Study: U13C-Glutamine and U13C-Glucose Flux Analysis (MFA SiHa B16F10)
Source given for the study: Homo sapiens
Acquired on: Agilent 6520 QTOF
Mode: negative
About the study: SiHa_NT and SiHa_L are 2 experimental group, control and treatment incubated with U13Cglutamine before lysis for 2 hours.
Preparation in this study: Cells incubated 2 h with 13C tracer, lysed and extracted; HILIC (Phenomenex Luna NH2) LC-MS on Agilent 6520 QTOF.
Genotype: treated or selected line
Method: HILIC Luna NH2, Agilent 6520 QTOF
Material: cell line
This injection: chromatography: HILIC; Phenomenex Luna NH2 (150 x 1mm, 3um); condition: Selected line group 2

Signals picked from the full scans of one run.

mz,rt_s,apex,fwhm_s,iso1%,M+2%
125.012,369,1.1e3,9,-,-
220.117,369,1.1e3,8,-,-
662.233,370,1.7e3,21,-,-
259.106,370,1.4e3,10,-,-
192.060,370,1.2e3,13,-,-
320.128,370,1.1e3,23,-,-
344.123,371,1.8e3,9,-,-
311.001,371,1.4e3,30,-,-
182.049,371,1.2e3,12,-,-
764.536,372,1.9e3,20,61,-
310.115,372,1.4e3,5,-,-
833.600,372,1.2e3,45,-,-
468.157,373,1.7e3,25,-,-
305.075,373,1.5e3,17,-,-
878.617,373,1.0e3,46,-,-
247.046,374,1.4e3,11,-,-
174.054,377,1.9e3,19,-,-
391.130,377,1.5e3,22,-,-
291.107,377,1.2e3,8,-,-
312.993,377,1.1e3,37,-,-
355.149,377,1.1e3,8,-,-
221.046,378,2.1e3,5,-,-
802.591,378,1.0e3,34,-,-
416.144,379,2.5e3,47,-,-
413.168,380,1.9e3,60,-,-
289.060,383,2.8e3,50,-,-
259.111,383,1.1e3,13,-,-
999.921,384,2.7e3,198,-,-
283.019,384,1.5e3,15,-,-
310.116,384,1.4e3,9,-,-
464.175,385,1.1e3,43,-,-
372.117,386,1.2e3,5,-,-
795.575,387,2.1e3,49,-,-
433.071,387,1.2e3,35,-,-
432.145,388,2.7e3,80,-,-
156.944,388,1.5e3,37,-,-
373.171,388,1.4e3,11,-,-
776.558,388,1.2e3,10,-,-
256.095,389,3.2e3,84,-,-
599.500,390,1.9e3,47,-,-
352.144,390,1.7e3,11,-,-
345.135,391,3.3e3,40,-,-
197.021,391,2.0e3,92,-,-
259.107,391,1.5e3,19,-,-
321.108,392,2.7e3,70,-,-
391.128,392,2.2e3,15,-,-
285.045,392,2.0e3,22,-,-
355.095,392,1.9e3,65,-,-
320.134,392,1.2e3,7,-,-
386.160,392,1.1e3,11,-,-
391.125,393,2.2e3,52,-,-
174.052,393,1.7e3,8,-,-
223.048,393,1.5e3,21,-,-
433.068,393,1.1e3,21,-,-
443.132,394,1.5e3,39,-,-
826.610,394,1.4e3,20,-,-
167.065,394,1.4e3,72,-,-
442.132,394,1.3e3,10,-,-
968.001,394,1.1e3,47,-,-
348.152,395,2.3e3,58,-,-
793.570,396,2.5e3,66,-,-
794.560,396,2.3e3,72,-,-
791.543,396,2.1e3,49,-,-
428.109,396,1.8e3,53,-,-
442.189,396,1.3e3,19,-,-
174.055,397,2.4e3,12,-,-
796.578,397,1.5e3,41,-,-
174.015,398,3.2e3,85,-,-
430.061,398,2.6e3,82,-,-
173.091,398,1.9e3,18,-,-
249.033,398,1.8e3,53,-,-
797.573,398,1.4e3,44,77,-
435.155,399,1.2e3,28,-,-
331.122,399,1.1e3,27,-,-
736.528,400,1.9e3,56,-,-
325.035,401,1.2e3,25,-,-
331.266,402,1.5e3,59,-,-
212.078,402,1.1e3,44,-,-
367.241,402,1.1e3,37,-,-
441.133,403,2.5e3,45,-,-
428.113,403,1.4e3,9,-,-
345.134,404,3.2e3,9,-,-
535.220,404,1.4e3,58,42,-
597.303,404,1.1e3,34,-,-
229.094,405,2.3e3,51,-,-
292.075,405,1.7e3,33,-,-
600.517,405,1.0e3,9,-,-
182.047,406,1.9e3,30,-,-
334.140,406,1.3e3,73,-,-
479.178,406,1.2e3,15,-,-
1041.041,407,1.9e3,180,-,-
209.068,407,1.3e3,64,-,-
829.616,407,1.3e3,64,-,-
387.160,407,1.1e3,10,-,-
575.482,407,1.1e3,28,-,-
355.153,407,1.1e3,40,-,-
825.605,408,2.1e3,61,-,-
157.086,408,1.8e3,81,-,-
242.173,408,1.7e3,28,-,-
431.116,408,1.0e3,12,-,-
325.032,408,1.0e3,12,-,-
174.057,409,2.9e3,29,-,-
335.137,409,2.1e3,74,-,-
413.171,409,1.2e3,13,-,-
827.615,411,1.6e3,50,-,-
171.134,411,1.6e3,77,-,-
576.491,412,1.5e3,35,-,-
762.548,412,1.3e3,70,-,-
147.043,412,1.3e3,27,-,-
597.529,413,1.8e3,31,-,-
174.955,414,2.8e3,124,-,-
580.504,414,1.5e3,48,44,-
259.107,414,1.5e3,23,-,-
141.016,415,1.7e3,76,-,-
291.106,415,1.1e3,7,-,-
208.070,416,3.3e3,233,-,-
582.510,416,1.6e3,45,39,50
824.600,417,2.5e3,58,-,-
604.551,417,1.1e3,24,-,-
155.946,418,2.3e3,118,-,-
285.045,418,2.0e3,48,-,-
275.106,418,1.9e3,228,-,-
173.098,418,1.9e3,18,-,-
389.308,418,1.6e3,67,-,-
194.938,419,1.2e3,55,-,-
828.611,419,1.2e3,63,-,-
209.065,419,1.0e3,15,-,-
157.121,420,2.2e3,119,-,-
433.146,420,1.2e3,24,-,-
131.070,421,2.0e3,31,-,-
578.499,421,1.7e3,42,43,-
479.174,421,1.6e3,61,49,-
310.902,421,1.5e3,100,-,-
233.048,422,1.0e3,16,-,-
575.487,423,1.2e3,39,-,-
227.200,424,2.1e3,195,-,-
336.897,424,2.1e3,145,-,-
292.890,425,3.1e3,115,-,-
600.235,425,1.7e3,63,-,-
286.100,425,1.7e3,69,-,-
115.074,426,1.6e3,34,-,-
745.555,426,1.2e3,18,-,-
289.057,427,3.1e3,12,-,-
212.078,427,1.4e3,41,-,-
443.129,427,1.0e3,7,-,-
359.118,428,1.4e3,56,-,-
848.613,428,1.4e3,42,-,-
291.102,429,1.3e3,55,-,-
235.180,431,2.0e3,76,-,-
253.020,431,1.5e3,41,-,-
186.973,431,1.4e3,67,-,-
967.996,432,1.1e3,22,-,-
832.515,433,2.0e3,24,-,-
174.013,433,1.5e3,23,-,-
167.064,433,1.0e3,25,-,-
744.547,434,1.4e3,59,-,-
345.113,435,1.2e3,8,-,-
243.081,435,1.1e3,31,-,-
93.035,436,2.1e3,72,-,-
719.533,437,1.4e3,41,-,-
272.104,437,1.4e3,5,-,-
833.518,437,1.3e3,20,-,-
173.091,440,2.0e3,43,-,-
291.100,440,1.4e3,30,-,-
849.604,440,1.1e3,67,-,-
239.082,440,1.1e3,15,-,-
289.061,441,2.5e3,8,-,-
441.137,441,2.5e3,19,-,-
335.143,441,1.1e3,9,-,-
845.606,442,2.3e3,75,-,-
407.156,442,2.2e3,86,-,-
939.643,442,1.9e3,37,-,-
775.548,442,1.8e3,35,-,-
310.898,442,1.4e3,34,-,-
242.175,443,2.6e3,28,-,-
269.016,443,1.9e3,22,-,-
745.550,443,1.6e3,41,56,-
640.223,443,1.1e3,27,-,-
325.034,443,1.1e3,33,-,-
440.178,445,2.9e3,43,-,-
847.611,445,2.7e3,71,-,-
846.595,445,2.2e3,65,-,-
793.557,445,2.1e3,29,-,-
280.026,445,1.9e3,35,-,-
245.087,446,1.6e3,12,-,-
174.054,446,1.5e3,9,-,-
156.945,447,1.8e3,73,-,-
514.282,447,1.3e3,21,-,-
404.138,447,1.1e3,20,-,-
236.092,447,1.0e3,15,-,-
534.221,448,2.9e3,40,-,-
209.068,448,1.5e3,75,-,-
295.999,448,1.3e3,57,-,-
366.149,449,3.4e3,67,-,-
808.514,449,3.1e3,20,68,-
822.581,449,2.2e3,30,-,-
794.549,449,1.7e3,45,-,-
358.000,449,1.4e3,43,-,-
202.104,449,1.3e3,8,-,-
272.101,450,1.6e3,30,-,-
600.232,450,1.4e3,17,-,-
253.019,450,1.3e3,31,-,-
371.055,450,1.1e3,15,-,-
74.024,451,1.7e3,20,-,-
940.647,451,1.1e3,43,-,-
327.061,452,1.5e3,9,-,-
249.028,452,1.3e3,14,-,-
258.920,454,1.8e3,84,-,-
158.082,454,1.5e3,35,-,-
372.153,454,1.1e3,23,-,-
842.564,455,2.0e3,55,-,-
285.045,455,1.6e3,21,-,-
117.056,456,1.7e3,17,-,-
361.140,456,1.2e3,8,-,-
399.095,458,3.3e3,48,-,-
487.079,460,2.5e3,23,-,-
784.513,460,2.1e3,32,63,-
291.098,460,1.1e3,14,-,-
218.022,461,2.1e3,58,-,-
528.231,461,1.7e3,19,35,92
433.072,462,1.5e3,24,-,-
848.597,462,1.2e3,23,-,-
331.266,463,1.8e3,102,-,-
843.566,463,1.5e3,36,-,-
355.033,463,1.1e3,57,-,-
997.013,464,2.3e3,175,-,-
177.040,465,2.7e3,90,-,-
292.986,465,1.7e3,22,-,-
378.100,465,1.0e3,30,-,-
758.497,466,2.7e3,30,48,-
276.057,466,1.9e3,33,-,-
618.431,466,1.1e3,30,-,-
278.050,466,1.1e3,11,-,-
370.980,466,1.1e3,24,-,-
485.081,467,2.6e3,23,39,-
389.037,467,1.3e3,16,-,-
345.092,467,1.1e3,17,-,-
368.982,467,1.1e3,19,-,-
262.069,468,2.8e3,61,-,-
78.918,468,2.1e3,19,-,-
435.074,468,1.2e3,18,-,-
565.059,469,1.1e3,26,-,-
392.289,469,1.1e3,63,-,-
681.157,469,1.0e3,23,-,-
381.108,470,2.6e3,45,-,-
384.123,470,2.4e3,47,-,-
286.101,470,1.1e3,18,-,-
168.074,471,1.0e3,47,-,-
276.055,472,2.4e3,18,-,-
80.916,472,2.1e3,22,-,-
848.579,472,1.2e3,25,-,-
121.028,476,1.9e3,39,-,-
772.520,476,1.3e3,27,49,-
291.100,476,1.2e3,8,-,-
497.202,477,1.8e3,41,-,-
173.089,477,1.3e3,13,-,-
158.080,477,1.1e3,25,-,-
343.036,478,2.8e3,31,-,-
393.140,479,1.8e3,54,-,-
478.161,479,1.8e3,49,-,-
361.142,479,1.6e3,15,-,-
843.582,479,1.2e3,36,-,-
164.061,480,1.2e3,7,-,-
732.482,480,1.0e3,8,-,-
841.562,481,2.5e3,66,-,-
746.515,481,1.7e3,32,-,-
260.070,481,1.5e3,18,-,-
791.547,481,1.5e3,23,-,-
147.063,483,1.7e3,35,-,-
263.003,483,1.1e3,24,-,-
815.559,484,2.1e3,116,54,-
389.120,484,1.2e3,20,-,-
261.056,484,1.1e3,18,-,-
286.097,485,1.5e3,19,-,-
242.081,485,1.3e3,6,-,-
635.209,485,1.1e3,18,-,-
120.040,487,1.8e3,50,-,-
772.533,487,1.1e3,15,-,-
385.087,487,1.1e3,19,-,-
153.996,487,1.1e3,11,-,-
265.043,487,1.1e3,9,-,-
321.104,489,2.4e3,23,22,-
407.146,489,1.1e3,14,-,-
134.059,490,2.6e3,37,-,-
700.526,491,3.0e3,56,-,-
286.974,492,2.1e3,13,-,-
765.531,492,1.4e3,27,-,-
220.062,492,1.1e3,37,-,-
272.097,493,1.3e3,11,-,-
168.019,493,1.3e3,22,-,-
168.076,493,1.1e3,18,-,-
156.941,493,1.1e3,16,-,-
753.551,494,1.4e3,76,-,-
850.568,494,1.2e3,33,-,-
372.151,495,1.5e3,42,-,-
701.529,496,1.4e3,52,-,-
253.019,496,1.4e3,47,-,-
261.060,496,1.2e3,13,-,-
164.070,496,1.2e3,19,-,-
419.956,496,1.1e3,41,-,-
434.128,497,1.2e3,40,-,-
286.980,498,1.7e3,8,-,-
223.051,499,1.2e3,7,-,-
221.052,500,2.7e3,28,-,-
187.105,501,1.3e3,32,-,-
746.530,502,1.3e3,24,60,57
291.100,502,1.1e3,18,-,-
286.097,503,2.1e3,36,-,-
281.015,503,1.1e3,10,-,-
316.112,504,1.5e3,9,-,-
752.547,504,1.4e3,89,-,-
209.064,504,1.2e3,31,-,-
775.533,505,3.0e3,48,-,-
289.057,505,2.8e3,81,-,-
304.132,505,2.3e3,27,-,-
231.132,505,1.4e3,47,-,-
389.305,505,1.1e3,34,-,-
300.001,505,1.0e3,37,-,-
265.045,506,3.4e3,23,-,-
375.153,506,1.2e3,9,-,-
777.557,508,2.5e3,68,-,-
263.005,508,1.6e3,22,-,-
800.547,508,1.3e3,62,57,-
281.018,508,1.2e3,9,-,-
124.999,509,3.0e3,11,-,-
222.026,509,1.2e3,26,-,-
292.014,510,2.3e3,23,21,-
285.043,510,1.3e3,41,-,-
334.133,510,1.1e3,27,-,-
263.002,511,1.7e3,13,-,-
316.096,511,1.4e3,12,-,-
726.540,511,1.3e3,70,-,-
265.143,512,2.1e3,56,-,-
120.041,512,1.4e3,10,-,-
291.095,512,1.2e3,31,-,-
315.124,512,1.1e3,12,-,-
300.111,512,1.1e3,29,-,-
140.030,513,2.3e3,24,-,-
275.061,513,2.0e3,7,-,-
802.587,513,1.4e3,59,-,-
272.096,514,1.2e3,30,-,-
306.067,514,1.1e3,16,-,-
211.072,515,1.9e3,39,-,-
375.146,515,1.4e3,20,-,-
200.053,516,1.1e3,23,-,-
805.604,517,1.2e3,71,-,-
187.105,517,1.2e3,19,-,-
232.921,518,2.0e3,31,-,-
880.021,519,1.5e3,77,-,-
346.088,519,1.1e3,16,-,-
779.570,520,1.7e3,67,-,-
178.005,520,1.3e3,37,-,-
176.007,521,3.0e3,32,-,-
804.601,521,1.8e3,62,-,-
242.078,521,1.2e3,26,-,-
347.086,523,1.9e3,12,-,-
368.242,523,1.1e3,15,-,-
330.106,524,1.7e3,7,-,-
289.061,524,1.6e3,15,-,-
574.494,524,1.6e3,50,-,-
306.063,525,1.1e3,11,-,-
519.108,526,2.2e3,34,-,-
778.569,526,1.9e3,61,-,-
571.494,526,1.5e3,55,60,50
215.036,527,1.9e3,8,-,-
331.104,527,1.4e3,10,-,-
258.917,528,2.7e3,20,-,-
292.071,529,1.5e3,28,-,-
465.171,529,1.2e3,11,-,-
289.057,530,1.6e3,10,-,-
444.133,530,1.3e3,28,-,-
820.576,532,1.1e3,63,-,-
245.090,534,1.4e3,29,-,-
290.066,534,1.3e3,25,-,-
210.927,535,1.4e3,12,-,-
465.163,535,1.1e3,7,-,-
178.045,536,1.3e3,9,-,-
684.596,536,1.2e3,75,60,-
304.062,537,1.8e3,10,-,-
635.207,538,2.8e3,95,-,-
176.039,538,2.4e3,11,-,-
797.562,538,1.2e3,20,-,-
292.067,539,1.4e3,9,-,-
275.101,539,1.2e3,21,-,-
227.196,539,1.2e3,14,-,-
389.118,540,2.6e3,35,-,-
754.549,542,1.7e3,55,-,-
521.113,542,1.2e3,41,-,-
204.064,544,2.1e3,39,-,-
316.062,545,1.1e3,13,-,-
808.570,546,1.6e3,31,58,-
263.050,548,2.3e3,31,-,-
292.067,548,1.1e3,7,-,-
175.084,549,2.9e3,9,-,-
781.570,549,2.1e3,80,-,-
778.562,550,1.3e3,39,-,-
810.551,551,1.1e3,41,-,-
782.564,553,2.5e3,73,61,-
793.562,553,1.9e3,40,-,-
795.562,553,1.5e3,86,-,-
